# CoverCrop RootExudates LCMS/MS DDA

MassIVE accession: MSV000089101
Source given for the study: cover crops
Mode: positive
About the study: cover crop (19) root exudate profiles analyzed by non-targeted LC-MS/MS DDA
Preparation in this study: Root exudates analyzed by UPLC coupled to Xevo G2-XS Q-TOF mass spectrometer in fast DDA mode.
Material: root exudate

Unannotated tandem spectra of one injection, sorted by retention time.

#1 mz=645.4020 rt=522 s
148.0399 ... 6
160.0837 ... 13
274.1023 ... 6
428.2180 ... 5
543.2948 ... 6
571.3379 ... 6
614.3216 ... 6
615.2258 ... 6
615.3051 ... 7
645.4055 ... 100

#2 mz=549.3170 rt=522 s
144.0710 ... 52
323.1539 ... 52
402.2212 ... 50
458.7131 ... 43
461.3378 ... 100
478.1319 ... 60
488.1262 ... 50
506.2728 ... 40
518.3436 ... 42
535.6495 ... 41

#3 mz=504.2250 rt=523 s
105.0727 ... 87
130.0694 ... 42
160.0738 ... 100
160.0830 ... 62
198.1131 ... 96
313.0593 ... 65
313.1339 ... 48
333.1895 ... 56
408.1800 ... 42
462.2605 ... 43

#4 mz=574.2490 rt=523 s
145.0543 ... 8
147.0821 ... 7
160.0746 ... 59
160.0838 ... 30
202.0545 ... 7
208.1064 ... 11
370.1909 ... 8
384.2100 ... 9
513.2723 ... 100
566.2991 ... 9

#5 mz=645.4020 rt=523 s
121.0688 ... 3
160.0770 ... 5
200.0789 ... 3
361.7145 ... 7
500.1683 ... 3
559.9382 ... 3
602.2677 ... 3
615.3350 ... 3
637.5010 ... 3
645.4108 ... 100

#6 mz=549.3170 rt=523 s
160.0775 ... 100
161.0933 ... 71
321.1004 ... 69
336.2007 ... 53
343.0681 ... 88
397.7511 ... 49
461.3250 ... 96
462.3294 ... 49
482.2251 ... 68
532.3349 ... 55

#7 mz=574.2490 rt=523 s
145.0538 ... 26
160.0750 ... 56
231.1127 ... 19
267.1404 ... 28
269.1638 ... 21
305.0635 ... 21
378.2081 ... 19
513.2567 ... 28
513.2819 ... 100
574.2424 ... 28

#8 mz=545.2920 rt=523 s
105.0749 ... 53
299.0808 ... 50
307.1302 ... 55
389.1621 ... 70
423.7330 ... 53
429.2101 ... 100
456.1697 ... 64
470.1828 ... 82
505.2175 ... 77
528.2466 ... 58

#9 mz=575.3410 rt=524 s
160.0787 ... 100
282.1578 ... 65
360.2299 ... 67
384.2023 ... 73
406.1151 ... 62
513.2593 ... 89
526.2591 ... 62
530.2650 ... 91
545.2857 ... 85
557.2798 ... 68

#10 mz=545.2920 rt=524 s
177.0634 ... 64
182.0209 ... 79
264.8145 ... 64
288.1690 ... 71
301.2273 ... 75
351.2086 ... 100
367.1232 ... 68
485.2003 ... 95
514.1819 ... 66
515.2285 ... 87

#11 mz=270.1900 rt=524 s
184.1111 ... 14
185.1173 ... 19
198.1254 ... 12
199.1366 ... 100
200.1406 ... 13
212.1454 ... 19
213.1527 ... 43
226.1630 ... 52
227.1723 ... 23
252.1741 ... 44

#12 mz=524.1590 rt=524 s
185.0459 ... 6
283.0850 ... 27
283.0993 ... 8
299.0817 ... 7
403.1338 ... 14
431.1233 ... 100
432.1324 ... 37
462.1429 ... 37
462.1642 ... 16
463.1489 ... 10
